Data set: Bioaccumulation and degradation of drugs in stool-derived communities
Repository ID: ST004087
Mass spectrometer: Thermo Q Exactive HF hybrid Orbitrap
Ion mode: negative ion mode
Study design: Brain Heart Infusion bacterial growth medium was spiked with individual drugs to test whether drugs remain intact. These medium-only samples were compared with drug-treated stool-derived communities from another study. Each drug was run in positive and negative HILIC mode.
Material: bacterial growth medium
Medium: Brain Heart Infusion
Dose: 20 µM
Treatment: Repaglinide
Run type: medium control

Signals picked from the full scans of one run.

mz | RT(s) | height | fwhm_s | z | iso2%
266.078 | 163 | 5.2e5 | 2 | - | -
317.136 | 163 | 5.1e5 | 3 | - | -
663.300 | 163 | 3.9e5 | 3 | - | -
372.105 | 163 | 3.5e5 | 2 | - | -
459.210 | 163 | 3.4e5 | 4 | - | -
119.047 | 163 | 3.2e5 | 2 | - | -
276.102 | 163 | 3.2e5 | 2 | - | -
458.226 | 163 | 2.7e5 | 5 | - | -
271.057 | 163 | 2.3e5 | 2 | - | -
411.162 | 163 | 2.1e5 | 3 | - | -
238.003 | 163 | 1.8e5 | 2 | - | -
359.108 | 163 | 1.8e5 | 2 | - | -
335.110 | 163 | 1.7e5 | 5 | - | -
300.084 | 163 | 1.7e5 | 5 | - | -
260.114 | 163 | 1.6e5 | 2 | - | -
504.220 | 163 | 1.5e5 | 2 | - | -
258.110 | 163 | 1.4e5 | 2 | - | -
273.073 | 163 | 1.4e5 | 3 | - | -
613.267 | 163 | 1.4e6 | 2 | 1 | -
182.057 | 163 | 9.2e5 | 3 | - | -
366.131 | 163 | 4.1e5 | 3 | - | -
294.110 | 163 | 3.5e5 | 2 | - | -
380.147 | 163 | 3.2e5 | 3 | - | -
115.087 | 163 | 2.5e5 | 3 | - | -
429.163 | 163 | 2.2e5 | 3 | - | -
357.178 | 163 | 2.0e5 | 3 | - | -
342.120 | 163 | 1.3e5 | 4 | - | -
288.120 | 164 | 9.7e5 | 3 | - | -
385.137 | 164 | 7.3e5 | 3 | - | -
344.110 | 164 | 6.0e5 | 3 | - | -
569.294 | 164 | 4.9e5 | 2 | - | -
263.107 | 164 | 4.1e5 | 2 | - | -
217.083 | 164 | 1.9e5 | 2 | - | -
557.222 | 164 | 1.9e5 | 3 | - | -
415.147 | 164 | 1.6e5 | 4 | - | -
103.039 | 164 | 1.6e5 | 8 | - | -
489.203 | 164 | 1.1e6 | 3 | 1 | -
811.423 | 164 | 8.3e5 | 3 | 1 | -
607.214 | 164 | 4.0e5 | 3 | - | -
866.392 | 164 | 3.5e5 | 2 | 1 | -
330.094 | 164 | 3.2e5 | 2 | - | -
660.312 | 164 | 3.1e5 | 3 | - | -
426.065 | 164 | 2.4e5 | 2 | - | -
470.190 | 164 | 2.3e5 | 3 | - | -
448.242 | 164 | 2.1e5 | 2 | - | -
391.136 | 164 | 1.4e5 | 2 | - | -
543.279 | 164 | 1.5e6 | 2 | 1 | -
422.178 | 164 | 6.9e5 | 2 | - | -
371.121 | 164 | 5.2e5 | 2 | - | -
410.106 | 164 | 4.1e5 | 2 | - | -
456.210 | 164 | 4.1e5 | 3 | - | -
336.121 | 164 | 4.1e5 | 2 | - | -
160.061 | 164 | 3.6e5 | 5 | - | -
476.215 | 164 | 3.6e5 | 2 | - | -
514.252 | 164 | 3.1e5 | 2 | - | -
267.072 | 164 | 2.5e5 | 7 | - | -
440.189 | 164 | 2.5e5 | 2 | - | -
352.064 | 164 | 2.4e5 | 2 | - | -
530.247 | 164 | 2.2e5 | 3 | - | -
355.162 | 164 | 1.9e5 | 2 | - | -
213.088 | 164 | 1.9e5 | 5 | - | -
289.104 | 164 | 1.9e5 | 2 | - | -
460.169 | 164 | 1.7e5 | 3 | - | -
91.049 | 164 | 1.7e5 | 2 | - | -
545.259 | 164 | 1.5e5 | 3 | - | -
526.252 | 164 | 1.5e5 | 3 | - | -
408.141 | 164 | 1.4e5 | 3 | - | -
298.099 | 164 | 1.3e5 | 2 | - | -
405.199 | 164 | 1.3e5 | 3 | - | -
317.098 | 165 | 8.9e5 | 3 | - | -
308.125 | 165 | 7.6e5 | 2 | - | -
374.119 | 165 | 4.0e5 | 3 | - | -
296.102 | 165 | 3.8e5 | 2 | - | -
478.190 | 165 | 3.7e5 | 3 | - | -
191.069 | 165 | 3.4e5 | 8 | - | -
216.099 | 165 | 3.4e5 | 4 | - | -
359.194 | 165 | 3.4e5 | 4 | - | -
241.130 | 165 | 3.0e5 | 3 | - | -
323.121 | 165 | 2.6e5 | 2 | - | -
386.059 | 165 | 2.6e5 | 2 | - | -
314.136 | 165 | 2.1e5 | 2 | - | -
360.051 | 165 | 2.0e5 | 2 | - | -
551.221 | 165 | 1.9e5 | 2 | - | -
422.070 | 165 | 1.9e5 | 2 | - | -
488.237 | 165 | 1.8e5 | 5 | - | -
210.088 | 165 | 1.1e6 | 2 | - | -
560.258 | 165 | 5.1e5 | 3 | - | -
351.141 | 165 | 2.4e5 | 2 | - | -
324.120 | 165 | 2.2e5 | 2 | - | -
541.263 | 165 | 2.2e5 | 3 | - | -
261.099 | 165 | 2.2e5 | 2 | - | -
343.126 | 165 | 1.8e5 | 2 | - | -
404.105 | 165 | 1.6e5 | 2 | - | -
209.066 | 166 | 1.5e6 | 3 | 1 | -
685.319 | 166 | 7.4e5 | 3 | 2 | -
341.109 | 166 | 4.2e5 | 3 | - | -
357.251 | 166 | 3.7e5 | 4 | - | -
506.274 | 166 | 3.4e5 | 2 | - | -
197.012 | 166 | 2.9e5 | 2 | - | -
507.157 | 166 | 2.4e5 | 2 | - | -
